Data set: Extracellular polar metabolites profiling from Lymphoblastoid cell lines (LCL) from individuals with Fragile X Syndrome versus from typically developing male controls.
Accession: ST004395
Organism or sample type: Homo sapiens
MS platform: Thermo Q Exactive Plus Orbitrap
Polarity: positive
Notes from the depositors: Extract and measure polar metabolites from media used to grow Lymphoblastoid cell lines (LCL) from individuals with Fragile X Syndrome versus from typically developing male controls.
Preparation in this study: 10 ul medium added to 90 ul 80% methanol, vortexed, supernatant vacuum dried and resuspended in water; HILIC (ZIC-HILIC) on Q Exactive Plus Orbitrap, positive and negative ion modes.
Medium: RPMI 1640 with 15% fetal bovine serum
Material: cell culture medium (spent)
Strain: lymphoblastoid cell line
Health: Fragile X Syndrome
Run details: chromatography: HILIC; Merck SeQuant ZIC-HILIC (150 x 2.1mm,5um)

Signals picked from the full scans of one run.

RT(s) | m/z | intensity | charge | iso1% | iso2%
606 | 101.116 | 4.9e4 | - | - | -
606 | 170.081 | 4.3e4 | - | - | -
606 | 86.084 | 3.4e4 | - | - | -
608 | 382.865 | 1.4e5 | - | - | -
608 | 241.154 | 6.6e4 | - | - | -
608 | 206.066 | 3.9e4 | - | - | -
609 | 150.026 | 4.2e4 | - | - | -
610 | 262.906 | 3.4e5 | - | - | -
610 | 291.166 | 2.5e5 | - | - | -
610 | 232.118 | 1.0e5 | - | - | -
610 | 309.165 | 9.2e4 | - | - | -
610 | 317.131 | 9.1e4 | - | - | -
610 | 139.098 | 8.0e4 | - | - | -
610 | 267.062 | 7.4e4 | - | - | -
610 | 183.974 | 6.9e4 | - | - | -
610 | 277.139 | 6.5e4 | - | - | -
610 | 300.983 | 6.1e4 | - | - | -
610 | 278.880 | 4.9e4 | - | - | -
610 | 388.180 | 4.0e4 | - | - | -
610 | 123.068 | 3.2e4 | - | - | -
610 | 87.044 | 3.0e4 | - | - | -
612 | 300.891 | 1.0e5 | - | - | -
612 | 99.100 | 4.7e4 | - | - | -
612 | 259.956 | 3.7e4 | - | - | -
613 | 266.109 | 6.9e4 | - | - | -
613 | 88.112 | 5.5e4 | - | - | -
615 | 163.098 | 6.7e4 | - | - | -
615 | 88.073 | 5.4e4 | - | - | -
615 | 108.081 | 4.5e4 | - | - | -
615 | 180.102 | 3.8e4 | - | - | -
615 | 81.058 | 3.4e4 | - | - | -
615 | 79.022 | 3.4e4 | - | - | -
615 | 186.196 | 3.3e4 | - | - | -
616 | 130.097 | 7.3e4 | - | - | -
616 | 146.043 | 5.2e4 | - | - | -
616 | 195.113 | 3.8e4 | - | - | -
616 | 117.110 | 3.6e4 | - | - | -
616 | 480.828 | 3.3e4 | - | - | -
616 | 234.185 | 3.3e4 | - | - | -
618 | 122.060 | 4.1e4 | - | - | -
